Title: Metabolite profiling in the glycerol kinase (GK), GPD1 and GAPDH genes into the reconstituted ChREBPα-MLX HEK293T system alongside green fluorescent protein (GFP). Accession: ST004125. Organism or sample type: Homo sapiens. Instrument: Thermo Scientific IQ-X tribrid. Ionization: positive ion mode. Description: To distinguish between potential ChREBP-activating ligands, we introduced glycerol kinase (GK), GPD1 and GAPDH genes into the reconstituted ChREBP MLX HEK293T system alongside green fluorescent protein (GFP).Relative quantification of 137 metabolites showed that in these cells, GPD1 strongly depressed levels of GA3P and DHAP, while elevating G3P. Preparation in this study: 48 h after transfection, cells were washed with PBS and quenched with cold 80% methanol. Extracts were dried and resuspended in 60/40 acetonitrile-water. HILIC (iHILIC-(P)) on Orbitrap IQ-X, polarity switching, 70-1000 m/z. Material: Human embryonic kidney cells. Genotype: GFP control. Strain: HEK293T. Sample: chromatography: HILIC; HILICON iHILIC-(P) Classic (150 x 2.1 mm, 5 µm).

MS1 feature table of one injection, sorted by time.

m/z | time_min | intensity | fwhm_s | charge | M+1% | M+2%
231.084 | 2.73 | 1.5e5 | 14 | - | - | -
243.117 | 2.73 | 1.0e5 | 63 | - | - | -
235.119 | 2.73 | 9.9e4 | 12 | - | - | -
300.156 | 2.73 | 9.5e4 | 20 | - | - | -
220.102 | 2.73 | 9.1e4 | 6 | - | - | -
88.022 | 2.73 | 9.1e4 | 37 | - | - | -
330.167 | 2.73 | 8.9e4 | 9 | - | - | -
272.111 | 2.73 | 7.3e4 | 11 | - | - | -
186.076 | 2.73 | 7.3e4 | 16 | - | - | -
110.071 | 2.73 | 7.2e4 | 17 | - | - | -
219.080 | 2.73 | 6.5e4 | 11 | - | - | -
427.219 | 2.73 | 6.3e4 | 15 | - | - | -
568.208 | 2.73 | 6.0e4 | 6 | - | - | -
383.218 | 2.73 | 5.9e4 | 18 | - | - | -
322.107 | 2.73 | 5.5e4 | 9 | - | - | -
288.085 | 2.73 | 4.2e4 | 11 | - | - | -
240.108 | 2.73 | 4.0e4 | 9 | - | - | -
153.066 | 2.73 | 4.0e4 | 47 | - | - | -
145.134 | 2.73 | 3.9e4 | 31 | - | - | -
102.066 | 2.73 | 3.5e4 | 98 | - | - | -
174.076 | 2.75 | 6.0e5 | 41 | 1 | 8 | -
124.087 | 2.75 | 4.4e5 | 115 | 1 | 10 | -
242.114 | 2.75 | 3.4e5 | 23 | - | - | -
203.103 | 2.75 | 2.9e5 | 12 | - | - | -
312.192 | 2.75 | 2.1e5 | 17 | 1 | 18 | -
213.124 | 2.75 | 7.7e4 | 14 | - | - | -
216.123 | 2.75 | 4.8e4 | 11 | - | - | -
303.192 | 2.75 | 4.2e4 | 6 | - | - | -
102.091 | 2.75 | 4.1e4 | 64 | - | - | -
369.214 | 2.75 | 3.6e4 | 11 | - | - | -
289.140 | 2.75 | 3.6e4 | 14 | - | - | -
90.055 | 2.78 | 5.8e5 | 29 | - | - | -
247.167 | 2.78 | 3.3e5 | 18 | - | - | -
274.140 | 2.78 | 3.2e5 | 9 | - | - | -
324.092 | 2.78 | 2.7e5 | 30 | - | - | -
125.071 | 2.78 | 2.5e5 | 97 | - | - | -
357.214 | 2.78 | 2.3e5 | 11 | 1 | 17 | -
226.180 | 2.78 | 2.1e5 | 12 | - | - | -
241.059 | 2.78 | 2.1e5 | 8 | - | - | -
570.223 | 2.78 | 2.0e5 | 8 | 1 | 28 | -
132.066 | 2.78 | 1.9e5 | 47 | - | - | -
302.150 | 2.78 | 1.6e5 | 8 | - | - | -
114.055 | 2.78 | 1.5e5 | 15 | - | - | -
247.111 | 2.78 | 1.5e5 | 9 | - | - | -
460.357 | 2.78 | 1.5e5 | 11 | - | - | -
225.085 | 2.78 | 1.4e5 | 9 | - | - | -
158.081 | 2.78 | 1.3e5 | 44 | - | - | -
185.092 | 2.78 | 1.2e5 | 15 | - | - | -
166.098 | 2.78 | 1.2e5 | 57 | - | - | -
266.056 | 2.78 | 1.1e5 | 71 | - | - | -
296.122 | 2.78 | 9.5e4 | 8 | - | - | -
160.097 | 2.78 | 8.6e4 | 43 | - | - | -
306.264 | 2.78 | 8.4e4 | 56 | - | - | -
205.064 | 2.78 | 7.8e4 | 18 | - | - | -
179.064 | 2.78 | 7.5e4 | 17 | - | - | -
312.096 | 2.78 | 6.4e4 | 9 | - | - | -
212.103 | 2.78 | 6.3e4 | 11 | - | - | -
227.103 | 2.78 | 5.2e4 | 18 | - | - | -
126.055 | 2.78 | 5.1e4 | 19 | - | - | -
290.241 | 2.78 | 4.9e4 | 75 | - | - | -
290.269 | 2.78 | 4.5e4 | 15 | - | - | -
131.118 | 2.78 | 4.3e4 | 9 | - | - | -
338.133 | 2.78 | 4.1e4 | 11 | - | - | -
454.186 | 2.78 | 3.4e4 | 15 | - | - | -
170.072 | 2.81 | 6.7e5 | 11 | - | - | -
102.128 | 2.81 | 4.1e5 | 54 | - | - | -
170.069 | 2.81 | 2.6e5 | 9 | - | - | -
188.092 | 2.81 | 2.4e5 | 14 | - | - | -
274.055 | 2.81 | 1.4e5 | 11 | - | - | -
366.214 | 2.81 | 1.2e5 | 11 | - | - | -
467.214 | 2.81 | 1.2e5 | 24 | 1 | 29 | -
269.161 | 2.81 | 1.1e5 | 11 | - | - | -
236.095 | 2.81 | 1.1e5 | 17 | - | - | -
134.081 | 2.81 | 6.9e4 | 9 | - | - | -
156.102 | 2.81 | 6.9e4 | 22 | - | - | -
208.133 | 2.81 | 6.2e4 | 15 | - | - | -
230.104 | 2.81 | 5.6e4 | 55 | - | - | -
111.055 | 2.81 | 5.5e4 | 123 | - | - | -
373.209 | 2.81 | 5.4e4 | 35 | - | - | -
215.103 | 2.81 | 5.2e4 | 56 | - | - | -
220.088 | 2.81 | 4.6e4 | 35 | - | - | -
304.151 | 2.81 | 4.5e4 | 31 | - | - | -
505.170 | 2.81 | 4.1e4 | 9 | - | - | -
193.098 | 2.81 | 3.6e4 | 9 | - | - | -
220.128 | 2.83 | 5.4e5 | 9 | - | - | -
220.131 | 2.83 | 4.8e5 | 61 | - | - | -
134.060 | 2.83 | 3.8e5 | 9 | - | - | -
202.180 | 2.83 | 2.3e5 | 18 | - | - | -
220.134 | 2.83 | 1.8e5 | 14 | - | - | -
470.214 | 2.83 | 1.2e5 | 11 | - | - | -
195.081 | 2.83 | 8.2e4 | 11 | - | - | -
169.498 | 2.83 | 7.2e4 | 9 | - | - | -
526.432 | 2.83 | 5.5e4 | 41 | - | - | -
158.097 | 2.83 | 4.3e4 | 60 | - | - | -
298.140 | 2.83 | 4.0e4 | 33 | - | - | -
405.200 | 2.83 | 3.8e4 | 70 | - | - | -
84.081 | 2.83 | 3.4e4 | 56 | - | - | -
396.182 | 2.86 | 6.6e5 | 11 | - | - | -
346.145 | 2.86 | 4.5e5 | 9 | - | - | -
196.078 | 2.86 | 2.6e5 | 11 | - | - | -
194.118 | 2.86 | 2.5e5 | 53 | - | - | -
88.112 | 2.86 | 1.8e5 | 167 | - | - | -
170.097 | 2.86 | 1.8e5 | 8 | - | - | -
170.095 | 2.86 | 1.7e5 | 9 | - | - | -
203.111 | 2.86 | 1.1e5 | 61 | - | - | -
182.048 | 2.86 | 1.1e5 | 20 | - | - | -
332.244 | 2.86 | 7.2e4 | 28 | - | - | -
170.667 | 2.86 | 6.0e4 | 11 | - | - | -
452.395 | 2.86 | 5.9e4 | 8 | - | - | -
184.061 | 2.86 | 5.8e4 | 14 | - | - | -
223.108 | 2.86 | 5.6e4 | 12 | - | - | -
84.044 | 2.86 | 5.5e4 | 49 | - | - | -
217.082 | 2.86 | 5.3e4 | 34 | - | - | -
245.113 | 2.86 | 5.0e4 | 29 | - | - | -
570.458 | 2.86 | 4.1e4 | 8 | - | - | -
325.095 | 2.86 | 4.0e4 | 12 | - | - | -
220.981 | 2.86 | 3.9e4 | 15 | - | - | -
354.107 | 2.86 | 3.8e4 | 12 | - | - | -
447.215 | 2.88 | 3.8e5 | 23 | 1 | 25 | -
250.094 | 2.88 | 2.8e5 | 12 | - | - | -
124.076 | 2.88 | 1.4e5 | 14 | - | - | -
446.219 | 2.88 | 9.7e4 | 23 | - | - | -
120.102 | 2.88 | 7.3e4 | 82 | - | - | -
140.082 | 2.88 | 4.6e4 | 12 | - | - | -
188.176 | 2.88 | 3.8e4 | 38 | - | - | -
226.082 | 2.91 | 1.6e5 | 29 | - | - | -
268.099 | 2.91 | 1.2e5 | 6 | - | - | -
305.125 | 2.91 | 9.4e4 | 20 | - | - | -
323.096 | 2.91 | 5.8e4 | 38 | - | - | -
193.108 | 2.91 | 5.3e4 | 9 | - | - | -
263.096 | 2.93 | 1.9e5 | 12 | - | - | -
218.067 | 2.98 | 4.7e4 | 11 | - | - | -
149.082 | 2.98 | 4.0e4 | 8 | - | - | -
152.107 | 2.98 | 3.7e4 | 12 | - | - | -
286.140 | 3.01 | 8.8e4 | 44 | - | - | -
139.915 | 3.01 | 4.2e4 | 18 | - | - | -
148.097 | 3.04 | 7.2e4 | 14 | - | - | -
172.043 | 3.06 | 4.1e4 | 30 | - | - | -
176.038 | 3.09 | 4.9e5 | 39 | 1 | 7 | 6
258.170 | 3.09 | 2.3e5 | 21 | 1 | 18 | -
158.154 | 3.09 | 1.9e5 | 169 | - | - | -
246.115 | 3.09 | 1.3e5 | 30 | - | - | -
194.154 | 3.09 | 1.3e5 | 102 | - | - | -
343.198 | 3.09 | 1.3e5 | 74 | - | - | -
101.071 | 3.09 | 1.3e5 | 89 | - | - | -
272.161 | 3.09 | 1.1e5 | 27 | - | - | -
400.245 | 3.09 | 1.0e5 | 78 | - | - | -
220.098 | 3.09 | 7.0e4 | 17 | - | - | -
182.056 | 3.09 | 7.0e4 | 54 | - | - | -
704.579 | 3.09 | 5.5e4 | 9 | - | - | -
193.002 | 3.09 | 5.3e4 | 68 | - | - | -
362.048 | 3.09 | 4.5e4 | 42 | - | - | -
123.941 | 3.09 | 4.3e4 | 20 | - | - | -
424.364 | 3.09 | 4.3e4 | 31 | - | - | -
747.573 | 3.09 | 4.2e4 | 20 | - | - | -
240.160 | 3.09 | 4.2e4 | 58 | - | - | -
745.594 | 3.09 | 4.1e4 | 59 | - | - | -
774.600 | 3.09 | 4.1e4 | 25 | - | - | -
143.082 | 3.09 | 4.1e4 | 18 | - | - | -
352.306 | 3.09 | 3.9e4 | 12 | - | - | -
112.039 | 3.09 | 3.9e4 | 9 | - | - | -
254.102 | 3.09 | 3.9e4 | 15 | - | - | -
163.054 | 3.09 | 3.9e4 | 30 | - | - | -
241.155 | 3.09 | 3.8e4 | 58 | - | - | -
308.280 | 3.09 | 3.7e4 | 17 | - | - | -
763.595 | 3.09 | 3.6e4 | 20 | - | - | -
212.165 | 3.11 | 1.0e5 | 107 | - | - | -
216.123 | 3.11 | 8.5e4 | 13 | - | - | -
113.071 | 3.11 | 7.3e4 | 12 | - | - | -
117.066 | 3.11 | 4.0e4 | 104 | - | - | -
210.135 | 3.14 | 7.4e4 | 12 | - | - | -
137.046 | 3.16 | 2.9e5 | 13 | - | - | -
208.133 | 3.16 | 7.5e4 | 13 | - | - | -
148.043 | 3.16 | 7.5e4 | 21 | - | - | -
90.055 | 3.19 | 4.9e5 | 10 | - | - | -
74.060 | 3.19 | 7.9e4 | 21 | - | - | -
321.060 | 3.19 | 4.9e4 | 15 | - | - | -
133.080 | 3.21 | 5.1e4 | 90 | - | - | -
304.212 | 3.28 | 1.1e5 | 28 | 1 | 18 | -
302.197 | 3.28 | 5.4e4 | 25 | - | - | -
220.094 | 3.28 | 4.0e4 | 12 | - | - | -
220.145 | 3.28 | 3.9e4 | 12 | - | - | -
213.124 | 3.28 | 3.5e4 | 37 | - | - | -
272.186 | 3.31 | 3.1e5 | 22 | 1 | 13 | -
154.061 | 3.31 | 5.9e4 | 15 | - | - | -
286.104 | 3.31 | 3.6e4 | 13 | - | - | -
97.040 | 3.31 | 3.5e4 | 66 | - | - | -
246.182 | 3.33 | 2.3e5 | 22 | - | - | -
246.189 | 3.33 | 1.0e5 | 19 | - | - | -
206.118 | 3.36 | 6.5e5 | 13 | 1 | 10 | -
246.155 | 3.36 | 2.4e5 | 22 | - | - | -
110.060 | 3.36 | 4.4e4 | 15 | - | - | -
210.087 | 3.36 | 3.5e4 | 10 | - | - | -
85.029 | 3.38 | 3.8e4 | 18 | - | - | -
98.071 | 3.41 | 7.7e4 | 7 | - | - | -
151.062 | 3.43 | 2.2e5 | 13 | - | - | -
283.104 | 3.43 | 9.7e4 | 13 | - | - | -
246.185 | 3.48 | 2.8e5 | 21 | - | - | -
187.097 | 3.48 | 1.0e5 | 22 | - | - | -
143.118 | 3.48 | 5.0e4 | 40 | - | - | -
